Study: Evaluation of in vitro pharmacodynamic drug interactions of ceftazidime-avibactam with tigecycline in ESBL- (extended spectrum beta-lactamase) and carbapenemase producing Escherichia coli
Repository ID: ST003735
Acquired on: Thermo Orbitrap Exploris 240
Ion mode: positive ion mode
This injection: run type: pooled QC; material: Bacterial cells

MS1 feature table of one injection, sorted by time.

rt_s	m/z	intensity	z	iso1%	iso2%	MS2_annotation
622	334.160	1.0e7	1	13	-	C13H24N3O7+
623	122.081	4.5e7	-	-	-
623	398.203	4.4e7	1	16	2
623	116.070	2.8e7	-	-	-
623	460.312	7.6e6	1	21	4	C21H42N5O6+
624	340.197	1.4e7	1	16	2	C15H26N5O4+
626	322.187	9.5e7	1	15	1
627	454.302	1.1e7	1	21	-	C22H40N5O5+
629	122.081	4.1e7	-	-	-
629	116.070	2.8e7	-	-	-
629	132.102	9.2e6	-	-	-	C6H14NO2+
633	116.070	2.6e7	-	-	-
634	326.182	1.2e7	1	15	-
635	132.102	8.9e6	-	-	-	C6H14NO2+
642	331.233	1.9e7	1	16	1	C15H31N4O4+
643	322.187	9.9e7	1	15	1
644	132.102	9.1e6	-	-	-	C6H14NO2+
645	288.202	3.1e8	1	13	-
648	437.250	1.8e7	1	21	3
649	186.123	3.1e7	2	18	-
650	371.240	7.4e7	1	15	1
652	373.255	3.3e7	1	17	1
653	130.050	4.4e7	-	-	-
653	84.044	1.4e7	-	-	-	C4H6NO+
654	102.055	2.2e7	-	-	-
657	148.060	5.0e8	1	0	1	C5H10NO4+
657	130.050	1.1e8	1	5	1	C5H8NO3+
657	149.063	2.6e7	1	2	1
657	345.224	7.5e6	1	17	-	C14H29N6O4+
658	102.055	2.7e7	1	4	-
659	84.044	3.5e7	1	4	-	C4H6NO+
659	149.063	2.3e7	1	19	-
660	294.181	9.1e7	1	15	1	C15H24N3O3+
660	260.196	4.3e8	1	12	1	H-Lys-Leu-OH, C12H25N3O3 [M+H]+
661	287.117	1.5e7	1	12	5
662	122.081	2.4e7	-	-	-
662	116.070	2.2e7	-	-	-
664	345.249	8.2e6	1	16	-	C16H33N4O4+
666	122.081	3.0e7	-	-	-
666	116.070	2.6e7	-	-	-
670	370.208	1.3e7	1	16	2
675	288.203	2.0e8	1	13	1
678	122.081	2.5e7	-	-	-
678	116.070	2.4e7	-	-	-
678	132.102	8.2e6	-	-	-	C6H14NO2+
681	389.250	2.0e7	1	15	2
683	361.244	2.1e7	1	18	2	C16H33N4O5+
685	219.097	4.5e7	1	9	1
686	122.081	2.4e7	-	-	-
687	255.145	5.4e7	1	11	1	C11H19N4O3+
695	260.196	3.6e8	1	13	-	C12H26N3O3+
698	274.187	9.1e6	1	12	-
700	249.108	2.0e8	1	10	1	C9H17N2O6+
700	317.218	9.5e6	1	14	-	C14H29N4O4+
701	423.223	8.5e6	1	24	3
702	231.097	1.3e7	1	10	-	C9H15N2O5+
703	389.250	2.1e7	1	16	2
704	319.140	1.2e7	1	15	1
706	345.224	5.4e7	1	13	-	C14H29N6O4+
706	116.070	1.9e7	-	-	-
706	122.081	1.8e7	-	-	-
706	88.039	7.9e6	-	-	-	C3H6NO2+
706	299.100	6.4e6	1	11	-	C9H20N2O7P+
707	110.071	8.4e6	-	-	-	C5H8N3+
707	116.034	6.7e6	-	-	-
708	134.045	6.6e7	-	-	-	Aspartic acid, C4H7NO4 [M+H]+
709	88.039	1.6e7	1	3	-	C3H6NO2+
710	451.229	1.3e7	1	21	3
711	331.208	8.2e6	1	14	-
714	389.239	4.0e7	1	18	2
716	274.187	1.6e8	1	11	-	C11H24N5O3+
717	156.077	2.3e8	1	7	-
717	162.097	9.4e6	-	-	-
718	253.129	7.4e7	1	11	1	C11H17N4O3+
718	110.071	1.8e7	1	6	-	C5H8N3+
718	417.245	1.8e7	1	20	2
722	189.160	7.1e6	1	8	-	Nepsilon,nepsilon,nepsilon-trimethyllysine, C9H20N2O2 [M+H]+
723	246.181	3.7e8	1	11	-	C11H24N3O3+
723	229.154	8.5e6	1	12	-
724	375.223	6.9e6	1	17	2	C16H31N4O6+
724	122.081	2.2e7	-	-	-
724	116.070	2.1e7	-	-	-
724	266.161	9.3e6	1	15	11	C12H20N5O2+
724	132.102	7.4e6	-	-	-
726	288.203	1.5e7	1	13	-
726	437.250	1.0e7	1	21	3
727	278.153	3.2e7	1	11	4
728	122.081	2.0e7	-	-	-
730	272.171	2.2e7	1	11	-	C11H22N5O3+
730	472.276	7.5e6	1	23	4	C21H38N5O7+
733	347.228	8.6e6	1	17	2	C15H31N4O5+
734	260.197	2.3e7	1	12	1	H-Lys-Leu-OH, C12H25N3O3 [M+H]+
738	274.187	4.7e8	1	12	-
738	235.092	5.6e7	1	8	1
738	275.184	7.8e6	1	7	-
740	132.102	7.1e6	-	-	-	C6H14NO2+
741	322.187	6.3e6	1	17	-
748	244.165	3.4e7	1	10	-
748	277.103	2.9e7	1	10	1
748	259.092	1.9e7	1	11	-	C10H15N2O6+
